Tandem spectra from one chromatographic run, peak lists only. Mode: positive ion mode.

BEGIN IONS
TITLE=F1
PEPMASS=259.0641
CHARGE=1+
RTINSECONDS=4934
241.1826 999
217.0457 395
177.1013 267
199.1015 224
203.1606 202
173.9684 159
231.1874 148
175.1122 140
240.2492 129
159.0899 128
242.0017 128
200.1541 108
148.0480 94
198.1198 85
149.9560 81
90.0005 77
158.1082 63
133.1449 60
227.2790 53
131.0317 50
215.8867 41
END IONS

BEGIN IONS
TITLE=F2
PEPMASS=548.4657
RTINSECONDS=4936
530.4704 999
531.3109 807
475.4518 684
264.2079 425
540.1196 399
488.2629 336
532.1290 252
341.3401 205
489.2192 189
463.2980 178
490.2518 148
305.1730 145
306.2311 134
491.1425 132
518.7648 119
436.2625 108
466.2795 104
512.4062 103
268.9180 96
503.6811 91
513.3489 88
474.2838 75
521.5681 75
418.3808 74
432.1762 72
375.3121 69
502.4788 66
464.1874 66
END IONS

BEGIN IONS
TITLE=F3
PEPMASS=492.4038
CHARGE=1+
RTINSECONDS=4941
447.3915 999
492.3980 410
474.5165 204
407.1303 109
475.3748 92
432.3664 91
450.3365 69
456.3339 56
434.2290 55
408.1781 54
270.3267 43
END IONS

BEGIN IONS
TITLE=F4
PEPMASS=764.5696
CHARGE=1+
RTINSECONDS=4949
623.4693 999
706.8889 95
704.3982 60
746.6095 55
679.8904 47
184.0417 43
END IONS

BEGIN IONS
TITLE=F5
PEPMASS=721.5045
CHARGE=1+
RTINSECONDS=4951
703.5247 999
661.2321 559
636.1450 414
589.6086 408
647.4525 280
663.4890 280
677.7032 239
633.4319 216
704.5945 205
662.7527 194
636.9578 193
481.2685 192
619.5950 186
529.3323 184
605.3138 178
505.3459 176
578.4572 175
687.4661 174
595.4111 169
591.4196 166
503.3705 165
639.2534 159
641.7751 159
493.3193 156
686.7168 150
457.0737 149
593.3873 149
710.0591 142
END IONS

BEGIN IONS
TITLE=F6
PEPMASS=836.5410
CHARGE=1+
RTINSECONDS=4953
651.6337 999
777.6360 137
508.3706 123
552.3701 110
695.5073 99
776.3903 81
818.8887 74
738.7507 68
819.8890 60
442.4234 55
751.5052 52
799.2249 46
636.3665 45
629.7988 43
804.2993 43
374.3208 42
570.3199 41
762.7290 41
END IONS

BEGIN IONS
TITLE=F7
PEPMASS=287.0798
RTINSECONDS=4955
177.0392 999
269.1579 275
105.0037 160
270.1488 148
227.0136 95
241.1921 59
225.0015 57
229.1273 51
97.1360 49
213.1835 43
END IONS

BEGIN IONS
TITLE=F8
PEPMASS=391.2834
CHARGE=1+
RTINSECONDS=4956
279.1186 999
148.9706 966
113.0705 375
166.9423 195
261.2032 195
373.2739 41
END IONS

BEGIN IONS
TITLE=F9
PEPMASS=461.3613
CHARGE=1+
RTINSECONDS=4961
443.2559 999
401.3330 863
403.1282 473
289.0773 452
387.3880 388
155.1143 378
307.2060 336
347.2746 309
303.1190 299
141.0452 290
329.1408 282
444.3038 263
255.0836 230
375.9868 198
417.3496 187
268.7213 187
376.8029 182
321.3267 180
416.4759 162
405.1814 147
313.1030 144
385.3622 143
195.2305 122
374.1527 116
85.0356 110
320.0760 110
426.1504 108
99.0933 107
END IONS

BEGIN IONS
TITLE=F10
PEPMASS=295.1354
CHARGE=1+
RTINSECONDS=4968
277.1512 999
237.1914 183
249.1771 130
207.1162 127
235.2915 80
259.2557 78
253.3047 76
239.1934 75
219.1861 74
123.0717 63
165.1508 53
251.1389 52
205.1329 49
END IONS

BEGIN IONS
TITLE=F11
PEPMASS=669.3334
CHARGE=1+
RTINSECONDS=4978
611.0202 999
651.0150 721
283.2914 509
311.3194 465
609.4365 413
584.2268 405
652.0829 380
595.3649 230
367.2468 178
312.3437 176
295.3183 161
612.1595 156
608.5173 128
567.2178 125
569.4131 125
403.4012 117
499.2041 116
571.5403 114
605.9679 114
587.2145 104
451.2272 103
439.4639 99
633.2507 97
643.5688 95
456.2896 92
383.2699 90
405.9784 90
343.2763 87
END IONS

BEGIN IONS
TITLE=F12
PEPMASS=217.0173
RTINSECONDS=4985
199.2072 999
157.0073 600
155.0778 427
173.0472 287
153.1244 182
109.1408 153
89.1071 106
200.1257 81
182.1949 80
138.1653 79
111.0812 77
158.0799 71
159.1074 65
174.1439 56
171.1098 53
58.9931 46
END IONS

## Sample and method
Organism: Mus musculus
MS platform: LTQ Orbitrap Velos
Study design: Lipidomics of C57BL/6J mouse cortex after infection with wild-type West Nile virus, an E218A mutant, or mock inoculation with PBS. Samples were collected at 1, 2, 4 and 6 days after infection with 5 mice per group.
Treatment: wild-type West Nile virus
Strain: C57BL/6J
Extract: MPLEx chloroform/methanol, lipid phase
Time: 4 days
Method: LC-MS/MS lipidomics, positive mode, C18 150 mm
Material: brain cortex
Title: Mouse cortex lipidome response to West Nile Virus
